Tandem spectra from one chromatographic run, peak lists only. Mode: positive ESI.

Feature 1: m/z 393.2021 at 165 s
mz,intensity
135.0805,115
151.0743,104
173.0957,134
182.0749,89
187.0756,82
217.0707,92
247.0870,108
251.0568,133
270.1235,82
279.1538,82
293.1358,96
329.1845,89
340.1575,88
393.2063,999

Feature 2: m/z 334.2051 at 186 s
mz,intensity
104.0901,75
123.0480,55
133.0687,52
137.0809,56
185.1175,55
214.1227,95
273.1808,86
287.1866,135
288.1867,52
288.2063,52
295.2353,52
298.1748,52
316.1933,999
317.1937,213

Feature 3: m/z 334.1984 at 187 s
mz,intensity
147.1237,39
185.0579,38
208.0774,48
215.1322,42
272.1622,77
287.1312,60
287.1913,93
288.2060,71
289.1925,39
298.1668,50
316.1964,999
316.2702,39
317.1879,299
334.1979,330

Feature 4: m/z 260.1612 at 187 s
mz,intensity
111.0173,774
119.0859,555
135.1162,560
143.0726,414
147.0868,591
149.0973,999
158.0822,835
164.9680,488
166.0616,555
182.0914,512
185.0196,439
219.0927,432
226.0932,439
245.1284,518

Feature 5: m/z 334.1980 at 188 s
mz,intensity
137.0432,164
146.0968,149
149.0735,168
153.1053,142
183.0875,137
196.1240,146
255.1415,140
272.1761,158
285.1768,168
287.1916,339
316.1534,394
316.1920,999
317.1897,330
332.1908,343

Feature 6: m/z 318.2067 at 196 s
mz,intensity
105.0614,21
143.0878,28
161.0703,21
186.0850,21
189.1295,19
198.0874,26
198.1223,37
199.1378,26
254.1521,24
299.1643,26
300.2010,218
301.1702,19
301.1992,21
318.2074,999

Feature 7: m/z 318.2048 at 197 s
mz,intensity
198.0074,21
198.1242,23
199.1181,40
217.1151,34
268.1342,20
270.1797,22
285.1834,29
287.1930,29
300.1249,21
300.1776,172
300.2139,177
301.1949,69
316.1675,21
318.2035,999

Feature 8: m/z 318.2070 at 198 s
mz,intensity
97.0630,154
131.0818,169
135.0700,180
162.1509,143
194.9630,155
198.1221,150
199.1414,324
237.1294,149
237.1733,174
274.1767,163
300.1931,999
301.1857,242
301.2061,171
316.1890,344

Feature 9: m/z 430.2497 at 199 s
mz,intensity
102.0692,119
115.0278,114
115.0428,190
123.1077,118
132.0767,120
147.0888,105
159.0702,310
176.1015,144
196.0871,117
216.1222,999
217.1200,306
292.0912,104
298.1986,109
430.2478,189

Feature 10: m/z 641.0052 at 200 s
mz,intensity
209.0485,198
243.0642,206
252.1594,224
333.1284,186
339.1693,277
341.1982,262
365.1859,190
375.1350,188
393.1310,204
440.1471,220
488.0585,214
579.1718,194
602.0091,999
622.0134,238

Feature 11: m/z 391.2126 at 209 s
mz,intensity
131.0852,204
148.0826,256
149.0228,384
183.0780,190
197.1336,198
202.0880,221
211.1190,231
213.1389,182
221.1302,223
243.1408,206
280.9865,188
373.1880,289
389.1949,409
391.2146,999

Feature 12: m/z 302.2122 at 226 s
mz,intensity
105.0638,54
156.1114,81
184.1128,65
191.1173,55
200.1428,61
213.1442,52
225.0735,51
225.1204,54
237.1304,65
239.1108,57
241.0483,61
257.1245,49
300.1920,123
302.2148,999

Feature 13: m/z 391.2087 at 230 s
mz,intensity
105.0704,509
150.0156,393
167.1138,640
171.1125,350
197.1282,454
205.1188,314
221.0944,378
269.1966,326
297.1889,378
298.1010,302
333.1636,661
374.2307,289
389.1457,518
389.1939,999

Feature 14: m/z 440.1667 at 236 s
mz,intensity
106.0507,673
153.0191,706
172.1180,809
175.1075,727
183.1141,673
229.0820,876
253.1569,822
281.1503,979
337.1379,999
351.2028,774
361.1197,720
392.2782,713
402.2876,972
422.1467,788

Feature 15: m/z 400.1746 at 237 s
mz,intensity
97.0255,159
109.0781,214
121.0672,233
133.9694,160
134.9642,159
135.0756,186
165.0515,337
215.0694,232
231.1138,160
251.1417,339
269.1518,191
281.1537,169
295.1239,178
297.1510,999

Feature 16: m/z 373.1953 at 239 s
mz,intensity
97.0229,144
105.0696,134
107.0496,162
117.0651,170
130.0739,137
135.0733,135
138.1004,168
157.1050,127
181.0356,134
223.0705,132
243.1731,143
309.1883,135
371.1779,168
373.1961,999

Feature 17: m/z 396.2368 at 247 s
mz,intensity
105.0637,247
105.0737,338
131.0838,200
135.1155,357
145.0901,292
159.1091,237
163.1139,437
173.0996,207
173.1326,454
229.1923,437
230.1972,225
257.1939,999
258.1874,246
275.2019,276

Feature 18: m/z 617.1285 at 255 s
mz,intensity
163.0639,680
209.1240,437
219.1016,417
267.1151,417
309.0332,999
353.0957,421
358.2448,477
365.1893,514
439.3566,530
445.2181,465
539.9969,578
540.0223,562
558.0236,461
558.3317,429

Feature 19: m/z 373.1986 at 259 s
mz,intensity
109.0920,220
121.0999,220
129.0652,292
143.0873,208
161.1002,220
163.0375,185
173.0688,210
201.0367,324
209.1190,215
280.9839,194
315.1467,226
327.1250,196
371.1653,294
373.2042,999

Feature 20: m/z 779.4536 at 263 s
mz,intensity
131.0858,113
235.1555,137
432.2388,127
433.2061,109
437.3453,257
453.3321,121
454.3424,119
455.1888,123
455.3671,220
471.3524,999
472.3333,146
472.3666,227
473.3475,280
777.4250,123

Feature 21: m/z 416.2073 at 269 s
mz,intensity
99.0394,190
121.1027,161
133.1263,196
143.0950,260
145.0671,337
197.1108,165
253.1641,378
281.1708,329
287.1997,190
299.1630,999
300.1703,273
315.1821,233
330.1463,180
341.1530,170

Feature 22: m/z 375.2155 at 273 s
mz,intensity
133.0673,519
137.0652,999
149.0940,473
162.0864,394
173.1414,473
181.0582,465
192.1081,413
201.0863,435
244.0931,549
260.1023,617
271.2083,942
297.1239,420
317.2053,961
334.1695,401

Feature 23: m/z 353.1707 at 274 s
mz,intensity
107.0867,188
129.0727,131
139.1094,154
171.1095,179
173.0917,138
209.1322,210
217.1585,129
223.1456,126
255.1794,166
269.1889,218
270.1948,177
317.2189,128
337.1662,387
353.1663,999

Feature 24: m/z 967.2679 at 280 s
mz,intensity
147.0378,58
175.0337,47
177.0557,489
195.0544,52
201.0669,47
287.0572,161
325.1082,61
337.1441,999
338.1463,334
339.1511,70
477.1757,49
622.0466,128
623.2361,49
657.2849,52

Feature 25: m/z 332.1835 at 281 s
mz,intensity
147.0821,119
159.0811,130
159.1033,95
187.0774,999
188.0619,88
188.0899,103
199.0782,167
203.1070,150
213.0969,165
227.1132,92
227.1432,125
269.1717,118
315.1379,224
315.1755,257

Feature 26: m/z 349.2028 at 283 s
mz,intensity
105.0684,354
145.0991,237
159.1178,422
161.0592,269
161.1297,220
183.1179,318
201.0962,388
227.1051,486
269.2038,246
283.1653,320
285.1846,308
301.1505,233
329.1757,999
330.1781,372

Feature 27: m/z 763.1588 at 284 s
mz,intensity
119.0567,159
147.0426,567
149.0128,150
184.0810,209
219.0838,138
221.1023,153
309.0471,153
313.0698,287
451.2529,136
471.0859,136
477.0634,193
477.0980,382
477.1133,434
763.1495,999

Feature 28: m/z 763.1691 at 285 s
mz,intensity
147.0378,999
148.0376,351
167.0960,313
178.0706,209
184.0678,203
305.1668,178
313.0562,267
313.0797,441
321.1644,230
446.2487,242
477.0952,438
477.3131,179
478.0942,217
485.1368,203

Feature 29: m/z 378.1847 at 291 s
mz,intensity
110.1053,176
115.0551,206
117.0666,294
119.0838,209
133.0649,232
133.0940,219
145.1081,167
147.1164,227
217.0966,237
232.1125,166
244.1055,999
360.1667,214
361.1766,204
376.3307,181

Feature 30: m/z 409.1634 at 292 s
mz,intensity
109.0636,125
117.0869,111
125.0022,98
135.0718,159
147.1116,114
161.1017,93
169.1028,92
179.1042,103
183.1147,96
184.0771,188
243.1039,124
373.1961,188
377.1906,96
409.1650,999

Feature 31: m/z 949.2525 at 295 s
mz,intensity
137.0584,297
147.0416,163
201.0537,325
287.0485,428
295.0844,124
305.0754,313
306.0901,105
325.1000,251
337.1031,999
338.1066,405
355.1050,350
433.1267,84
558.3043,124
664.1712,87

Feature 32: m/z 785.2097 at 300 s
mz,intensity
127.0341,37
145.0279,135
147.0427,223
153.0870,40
171.0979,36
177.0532,999
178.0565,108
184.0639,40
196.0643,32
301.0692,429
302.0712,75
358.1775,32
409.1525,85
485.1475,56

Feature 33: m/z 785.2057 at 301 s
mz,intensity
145.0264,117
147.0419,183
148.0444,37
165.0906,60
177.0533,999
178.0514,93
184.0667,68
191.1031,43
199.1489,42
287.0664,38
301.0686,308
302.0896,60
409.1641,67
485.1366,58

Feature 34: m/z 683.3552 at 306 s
mz,intensity
223.1503,249
241.1765,259
315.2235,217
321.2192,222
331.1978,246
333.1777,464
339.1367,212
353.1666,999
354.1788,257
368.2477,266
371.1782,358
372.1830,227
503.3381,217
681.4059,394

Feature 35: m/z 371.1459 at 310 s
mz,intensity
135.0435,999
146.0737,164
151.0739,275
163.1088,66
173.1315,80
177.0887,171
189.0976,75
223.0676,68
235.0888,76
247.0784,125
277.1285,97
303.0969,135
304.1115,127
340.1392,91

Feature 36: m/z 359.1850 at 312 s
mz,intensity
107.0793,177
121.0931,163
145.0997,241
157.0969,253
191.0670,269
197.0910,183
231.1028,999
243.0900,384
249.1777,208
253.1605,547
271.1768,271
285.1385,210
299.1588,581
329.1848,259

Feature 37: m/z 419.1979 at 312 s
mz,intensity
107.0873,141
121.0951,163
135.0714,169
137.0993,142
142.9993,165
153.0890,154
173.0939,148
179.1076,162
184.0707,219
219.1000,999
231.0945,163
235.0294,169
267.1720,144
273.2621,142

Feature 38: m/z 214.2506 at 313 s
mz,intensity
133.0681,109
133.9980,153
141.0685,94
161.0185,115
165.1026,118
169.0779,155
172.0848,157
173.0965,122
173.1303,147
175.0451,109
195.0760,124
203.0590,111
214.2502,999

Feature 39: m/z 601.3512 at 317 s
mz,intensity
107.0790,58
109.0641,83
129.0692,47
131.0862,68
132.0905,53
176.0344,47
255.1756,216
301.1805,999
302.1895,234
303.1599,48
303.2056,46
357.2033,62
511.3114,47
598.3356,71

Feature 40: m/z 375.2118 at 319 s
mz,intensity
131.0567,140
133.0630,322
133.1051,183
183.1127,257
185.1230,127
200.1633,139
231.0786,136
231.0986,137
241.1449,127
244.1059,999
245.1129,408
306.2281,143
358.1540,175
373.1879,149

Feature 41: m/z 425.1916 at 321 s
mz,intensity
105.0707,218
106.9254,204
107.0846,275
120.0894,243
168.0806,192
179.0735,218
187.1080,194
195.1206,216
256.1443,206
257.0992,177
261.0936,296
281.0971,204
305.1354,194
425.1902,999

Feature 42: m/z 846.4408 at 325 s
mz,intensity
119.0854,999
120.0904,83
120.1568,40
129.0542,51
135.0799,534
136.0855,49
147.0700,54
281.1378,286
282.1393,48
415.2088,642
416.2080,201
432.2397,46
437.1924,741
438.2079,86

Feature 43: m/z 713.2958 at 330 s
mz,intensity
189.0856,253
207.1241,266
225.1166,243
259.1332,247
271.1575,292
271.2162,231
279.1649,288
333.1779,278
375.6536,266
533.2505,341
593.2346,323
653.2682,646
654.2815,304
713.2976,999

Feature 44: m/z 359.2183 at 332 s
mz,intensity
96.9980,176
124.1164,200
144.0850,158
148.1217,171
163.0667,219
176.0249,174
230.0909,211
244.1181,198
332.1804,244
344.2802,158
346.1000,212
349.1929,327
357.2068,259
359.2132,999

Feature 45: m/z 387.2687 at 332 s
mz,intensity
109.1065,949
116.0636,652
117.0681,737
151.0774,645
163.0506,687
171.1087,645
172.1011,595
184.0715,680
199.1227,878
220.1415,652
224.1575,645
245.1495,829
257.1099,822
297.0724,999

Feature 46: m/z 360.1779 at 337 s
mz,intensity
105.0270,471
105.0501,200
128.0647,202
149.0595,999
150.0708,304
177.0075,202
196.1361,208
225.0583,200
229.1031,251
231.1128,196
244.1105,253
246.0992,208
273.0450,214
329.0628,552

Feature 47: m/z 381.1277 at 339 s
mz,intensity
115.0547,587
117.0689,999
122.0617,592
149.0591,969
149.0976,587
164.0750,582
217.0852,829
229.0967,989
245.1028,756
252.0874,557
253.2012,698
260.0866,567
291.2131,659
379.2468,650

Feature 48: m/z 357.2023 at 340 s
mz,intensity
105.0302,404
105.0659,56
106.0333,50
119.0543,45
135.0462,223
149.0582,999
150.0659,91
162.0910,46
173.1169,58
182.1313,47
188.0699,50
208.0950,51
329.1846,71
329.2357,55

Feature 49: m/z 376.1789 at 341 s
mz,intensity
105.0344,340
117.0621,107
119.0586,112
149.0579,999
149.1292,101
164.1203,84
179.0424,91
179.1245,94
201.1645,90
217.1481,98
244.1081,120
251.1825,115
277.0543,89
339.2463,96

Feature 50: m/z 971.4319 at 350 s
mz,intensity
215.1283,87
235.0853,96
329.2151,84
345.0701,123
379.2392,92
454.6963,83
577.1920,104
599.2837,90
851.3607,104
911.3936,284
911.4510,86
912.3521,156
912.4334,194
971.4273,999

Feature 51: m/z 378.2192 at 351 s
mz,intensity
105.0476,704
133.1048,768
187.1052,832
243.1122,849
244.1198,647
245.0901,647
245.1298,687
246.0995,924
272.1136,935
272.1442,999
285.2673,658
337.1794,670
338.1653,779
345.6749,658

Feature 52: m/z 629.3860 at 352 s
mz,intensity
145.0733,29
187.1142,352
188.1190,38
199.1138,31
213.1302,32
227.1496,36
269.1934,44
270.2047,25
313.1755,25
315.2002,999
316.2001,295
317.2076,83
319.2314,37
337.1869,24

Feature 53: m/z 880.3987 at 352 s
mz,intensity
184.0708,255
245.1476,93
318.2181,65
318.2380,60
379.1466,60
565.2707,63
568.2047,122
700.3199,101
760.3375,110
820.3596,223
821.3869,97
822.3962,62
878.4792,82
880.3904,999

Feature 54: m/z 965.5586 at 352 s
mz,intensity
95.0944,102
111.0841,130
315.1650,105
337.1860,999
338.1784,419
339.1754,110
349.2157,125
409.2601,105
505.2235,99
578.3459,112
647.3378,96
891.3748,103
963.3748,116
963.5985,97

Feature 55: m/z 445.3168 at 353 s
mz,intensity
105.0736,63
115.0504,70
119.1017,59
130.0691,60
156.0627,59
160.1283,58
230.1025,58
299.2216,85
361.1919,92
362.2021,308
363.1956,147
365.1376,65
402.2888,60
445.3180,999

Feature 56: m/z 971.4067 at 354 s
mz,intensity
99.0365,335
133.0675,344
135.0794,370
157.0972,329
409.2294,561
459.1865,420
481.2367,314
513.3990,344
632.1271,314
679.8571,485
791.3494,317
851.4221,364
911.3922,999
912.3123,500

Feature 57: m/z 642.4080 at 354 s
mz,intensity
159.1204,336
172.9762,234
187.0958,326
190.1842,242
192.0900,242
224.1511,269
238.1806,999
246.1907,234
256.1488,250
307.1972,342
317.1457,230
373.2234,264
376.2024,222
376.2333,360

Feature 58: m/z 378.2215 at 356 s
mz,intensity
133.1068,206
181.0772,166
184.0686,283
217.0751,193
230.0874,375
243.0923,188
244.1154,999
245.1102,428
246.1159,385
247.1061,167
272.1294,472
286.1695,217
376.1253,176
376.1903,809

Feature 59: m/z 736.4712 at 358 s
mz,intensity
95.0826,67
184.0362,101
184.0725,999
185.0714,74
215.1454,55
233.1140,59
258.1818,57
283.1169,61
299.1894,56
309.1866,73
390.2319,63
473.1986,59
686.4551,128
734.4664,65

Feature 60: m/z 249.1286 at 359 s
mz,intensity
117.0675,999
173.0002,67
173.1108,64
189.1095,64
203.1051,77
206.1076,63
217.0989,128
221.0974,79
221.1310,106
228.0932,77
231.0828,81
235.1068,65
236.1103,63
247.1122,70

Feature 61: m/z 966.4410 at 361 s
mz,intensity
147.0444,461
153.0981,321
184.0753,467
198.1004,321
209.1229,360
320.1490,443
325.1995,339
396.7474,351
655.2864,413
666.3406,369
846.3690,805
906.3910,999
906.5032,357
907.3980,467

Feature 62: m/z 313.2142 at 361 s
mz,intensity
129.0687,100
133.0988,98
145.0997,999
146.1037,192
147.1149,158
159.1116,190
171.1118,115
183.1213,103
199.1121,99
227.1356,86
238.1691,128
253.1888,182
269.1834,96
313.2113,376

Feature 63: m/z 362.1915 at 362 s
mz,intensity
117.0760,628
143.0519,546
214.1368,515
216.0842,530
218.1068,654
230.0922,860
231.0878,737
232.1038,999
244.1169,778
245.0841,469
246.0991,659
317.1442,881
328.1335,474
343.1270,778

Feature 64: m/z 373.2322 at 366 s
mz,intensity
109.1018,197
123.9981,175
133.0986,356
135.0764,162
148.0773,228
173.0833,175
184.0749,318
188.9660,178
239.0708,164
243.1128,166
256.0644,299
289.9766,187
317.1834,377
373.2266,999

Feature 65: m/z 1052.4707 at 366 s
mz,intensity
147.0407,567
181.0796,476
184.0684,537
205.0988,449
217.1196,904
293.2049,489
301.1805,904
370.2561,877
490.2887,502
557.2939,449
813.4189,458
932.4373,502
992.4205,999
993.4344,703

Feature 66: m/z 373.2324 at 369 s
mz,intensity
117.0684,999
129.0207,369
157.0894,459
158.0923,373
170.9945,416
173.1356,386
183.1226,412
184.0928,390
200.1298,373
216.0607,459
223.1534,386
244.0820,472
259.0984,399
265.9428,369

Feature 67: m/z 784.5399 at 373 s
mz,intensity
143.0850,255
184.0734,999
227.1770,431
298.2225,397
332.1902,333
340.2660,334
373.2307,278
374.2663,273
400.2637,262
411.2950,504
445.2778,665
479.3725,341
513.3452,255
558.3622,291

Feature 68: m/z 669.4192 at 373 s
mz,intensity
155.0648,37
165.0830,34
227.1429,29
264.1918,29
282.2049,35
349.2400,48
352.2138,30
373.2255,148
509.3568,36
519.3367,30
622.0363,112
667.3392,29
667.4285,38
669.4178,999

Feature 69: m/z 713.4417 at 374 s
mz,intensity
133.0931,637
143.0849,692
197.1301,702
207.0893,758
209.1155,581
279.1455,748
295.1986,525
317.1523,534
317.1990,999
327.1360,632
373.2411,785
436.2068,553
463.1719,599
711.3015,604

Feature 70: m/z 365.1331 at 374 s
mz,intensity
104.1097,232
171.1107,203
184.0729,261
216.0974,336
231.1080,252
232.0940,232
247.1051,279
255.1990,199
272.1440,214
273.1417,268
286.1657,208
349.1786,282
363.1823,262
365.1322,999

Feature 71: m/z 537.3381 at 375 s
mz,intensity
157.0981,21
167.0757,18
177.0504,32
184.0741,22
186.0837,22
199.1430,40
211.1104,21
227.1414,19
266.0706,21
325.2253,20
427.2736,20
476.1974,18
478.2717,20
537.3386,999

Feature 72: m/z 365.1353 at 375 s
mz,intensity
119.0831,268
131.0459,474
184.0673,395
185.1274,224
205.0969,241
230.1038,208
255.2138,639
272.1519,262
286.1593,999
287.1670,501
301.2117,302
343.1631,223
348.1839,373
349.1783,462

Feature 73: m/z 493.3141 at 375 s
mz,intensity
117.0693,40
133.0598,29
133.0990,30
200.0906,30
203.1810,29
242.0918,33
244.1088,137
245.1139,105
277.1732,30
322.1622,41
360.1786,41
476.2444,51
491.3231,33
493.3091,999

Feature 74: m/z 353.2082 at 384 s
mz,intensity
105.0647,88
109.0962,58
145.0956,74
163.1204,75
165.0717,73
183.1582,58
206.0806,88
229.0670,59
232.0826,68
236.1210,70
255.1412,62
259.1711,62
351.2517,106
353.2112,999

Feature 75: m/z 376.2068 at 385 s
mz,intensity
117.0693,141
118.0750,156
216.0894,165
231.1130,113
243.1244,97
244.0833,104
244.1085,109
246.1270,99
257.1148,121
259.1411,98
260.1460,333
270.1538,117
344.1118,98
376.2043,999

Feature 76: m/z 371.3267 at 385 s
mz,intensity
111.0767,433
112.0722,473
141.0625,473
187.1138,999
239.2418,393
249.1261,389
293.2983,447
293.9440,429
295.1590,411
298.3013,358
310.3219,447
331.1917,367
345.2532,442
369.3835,376

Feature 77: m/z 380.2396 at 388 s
mz,intensity
117.0690,473
159.0793,281
215.0802,248
217.1034,533
229.0995,800
232.0831,285
233.0910,411
233.1388,293
245.1237,255
256.1083,290
268.1215,533
286.1557,378
378.2252,999
380.2358,833

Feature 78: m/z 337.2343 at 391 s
mz,intensity
117.0698,268
140.1347,133
145.0978,169
153.0869,131
163.0180,125
207.0970,999
212.8240,127
220.0432,180
251.2152,183
256.2610,140
279.2388,144
294.1812,127
296.2555,346
335.1964,149

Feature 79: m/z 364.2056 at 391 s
mz,intensity
103.0508,240
105.0680,235
117.0677,245
178.0740,284
205.1088,224
217.1004,207
229.1007,999
230.1068,274
231.1184,320
244.1101,194
246.1228,242
247.1106,259
272.1432,537
362.1873,222

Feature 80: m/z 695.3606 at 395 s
mz,intensity
117.0723,96
162.1042,79
169.1118,84
173.1416,54
175.1130,59
185.1257,50
238.2330,55
245.1215,53
247.1113,57
331.1555,63
403.1625,53
433.7733,56
548.4210,59
695.3663,999

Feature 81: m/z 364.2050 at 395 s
mz,intensity
117.0689,69
119.0840,78
142.0634,35
217.0851,37
230.0957,131
232.1125,60
233.1205,71
243.1043,55
244.1106,184
245.1178,65
246.1261,109
272.1401,160
362.1877,389
364.2041,999

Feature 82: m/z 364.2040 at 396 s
mz,intensity
117.0688,296
119.0869,340
228.0979,107
230.1041,245
232.1014,143
232.1226,121
233.1299,106
244.1143,407
245.1114,102
245.1453,97
246.1312,225
247.1281,114
272.1506,310
362.1883,999

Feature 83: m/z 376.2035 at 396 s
mz,intensity
115.0623,50
133.0978,44
156.0843,64
217.1006,56
230.1044,48
235.1227,61
244.1102,45
245.0977,144
247.1290,56
272.1449,151
273.1355,55
315.1980,104
353.2002,46
376.2074,999

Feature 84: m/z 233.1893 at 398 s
mz,intensity
117.0717,58
119.0876,57
131.0865,68
142.0890,78
157.0913,65
175.1086,60
189.1304,87
201.1330,68
202.1245,60
215.0886,62
216.0855,62
217.1567,999
218.1630,178
233.1873,607

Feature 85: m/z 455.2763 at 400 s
mz,intensity
119.0876,51
123.1155,64
128.0663,52
185.1382,59
200.1279,49
202.0551,59
208.1078,49
226.0428,71
240.0933,53
340.1500,57
431.1898,49
432.1660,60
453.2645,56
455.2714,999

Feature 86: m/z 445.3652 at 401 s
mz,intensity
107.0943,518
109.0897,511
133.0970,544
135.1063,820
137.1256,697
173.1497,675
211.1454,555
215.1376,540
215.1602,496
301.2168,481
409.3440,500
428.3649,511
443.3181,999
443.3523,961

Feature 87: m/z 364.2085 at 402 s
mz,intensity
117.0677,266
119.0901,105
156.0713,89
163.1422,80
215.0862,114
219.1074,197
233.1060,159
233.1341,95
234.0918,155
244.1139,101
247.0963,80
272.1660,90
319.2593,102
364.2110,999

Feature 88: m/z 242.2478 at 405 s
mz,intensity
100.0759,156
102.0915,196
131.0809,99
144.1349,100
152.0549,100
157.1042,83
173.1435,113
185.1284,113
187.1505,82
202.1268,85
204.0829,104
217.0968,80
226.0715,88
242.2468,999

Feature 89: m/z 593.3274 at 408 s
mz,intensity
145.1054,152
170.0896,139
192.1104,157
229.1375,157
241.1429,156
279.1261,170
321.2238,135
363.1861,140
365.1821,133
369.1476,143
533.3238,135
548.2684,136
591.3630,153
593.3307,999

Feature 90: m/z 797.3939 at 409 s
mz,intensity
131.0867,287
155.0701,224
184.0705,585
197.1295,228
215.1131,168
229.1226,162
243.1376,485
261.1538,298
304.1599,173
327.1878,176
404.1684,166
625.2478,212
795.5018,199
797.4039,999

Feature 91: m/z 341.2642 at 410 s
mz,intensity
95.0828,124
111.9896,80
115.0486,97
125.0043,72
129.0732,90
139.1075,89
145.1028,119
176.0962,75
210.1025,69
221.0936,362
222.0992,146
299.2106,72
339.3516,72
341.2679,999

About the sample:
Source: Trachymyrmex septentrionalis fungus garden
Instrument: maXis
Study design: Fungus garden extracts from Trachymyrmex septentrionalis ant colonies were profiled by LC-MS/MS to test an ion identity networking workflow. The design is observational across colonies, with methanol blanks and a standard mix.
Extract: dichloromethane-methanol 2:1
Method: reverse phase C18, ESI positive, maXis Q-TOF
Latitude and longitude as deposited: 34.92 N, 79.35 W
Material: fungus garden
Title: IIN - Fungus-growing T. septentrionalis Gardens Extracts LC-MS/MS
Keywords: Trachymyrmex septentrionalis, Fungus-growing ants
